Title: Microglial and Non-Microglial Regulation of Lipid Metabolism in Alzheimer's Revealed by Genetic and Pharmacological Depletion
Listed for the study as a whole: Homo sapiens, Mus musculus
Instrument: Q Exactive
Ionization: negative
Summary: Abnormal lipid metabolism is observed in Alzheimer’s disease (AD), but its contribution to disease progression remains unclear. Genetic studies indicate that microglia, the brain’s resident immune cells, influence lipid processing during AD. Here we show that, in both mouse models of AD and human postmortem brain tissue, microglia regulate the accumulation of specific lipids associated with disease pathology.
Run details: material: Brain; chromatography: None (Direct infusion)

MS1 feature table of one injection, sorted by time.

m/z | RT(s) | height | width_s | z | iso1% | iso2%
895.577 | 2 | 7.2e4 | 2 | - | - | -
747.432 | 2 | 6.3e4 | 3 | - | - | -
906.592 | 2 | 6.3e4 | 3 | - | - | -
753.078 | 3 | 6.9e4 | 3 | - | - | -
714.504 | 3 | 6.8e4 | 3 | - | - | -
902.634 | 3 | 5.9e4 | 3 | - | - | -
824.528 | 4 | 6.9e4 | 4 | - | - | -
926.928 | 4 | 6.3e4 | 3 | - | - | -
609.452 | 8 | 7.3e4 | 3 | - | - | -
892.530 | 12 | 6.4e4 | 4 | - | - | -
950.441 | 20 | 6.8e4 | 4 | - | - | -
846.477 | 21 | 7.2e4 | 6 | - | - | -
878.635 | 22 | 6.6e4 | 8 | - | - | -
886.504 | 22 | 6.5e4 | 5 | - | - | -
900.434 | 23 | 6.6e4 | 5 | - | - | -
787.501 | 23 | 5.7e4 | 4 | - | - | -
714.504 | 25 | 6.7e4 | 4 | - | - | -
568.265 | 27 | 6.6e4 | 5 | - | - | -
713.028 | 28 | 6.9e4 | 5 | - | - | -
786.498 | 28 | 6.7e4 | 5 | - | - | -
621.352 | 28 | 6.6e4 | 4 | - | - | -
890.680 | 29 | 6.2e4 | 8 | - | - | -
819.570 | 29 | 7.2e4 | 4 | - | - | -
637.020 | 30 | 7.2e4 | 6 | - | - | -
677.070 | 31 | 7.3e4 | 7 | - | - | -
661.058 | 31 | 7.4e4 | 3 | - | - | -
926.928 | 33 | 7.4e4 | 4 | - | - | -
846.477 | 33 | 7.3e4 | 5 | - | - | -
792.932 | 33 | 6.9e4 | 4 | - | - | -
947.580 | 35 | 7.4e4 | 4 | - | - | -
742.937 | 35 | 7.4e4 | 4 | - | - | -
655.504 | 35 | 7.2e4 | 12 | - | - | -
870.617 | 35 | 6.6e4 | 7 | - | - | -
568.436 | 35 | 6.2e4 | 3 | - | - | -
509.953 | 35 | 7.4e4 | 6 | - | - | -
873.593 | 35 | 6.9e4 | 5 | - | - | -
675.073 | 35 | 6.3e4 | 5 | - | - | -
566.150 | 40 | 8.7e3 | 5 | 1 | 32 | -
937.828 | 40 | 7.7e2 | 3 | - | - | -
648.952 | 40 | 7.7e2 | 3 | - | - | -
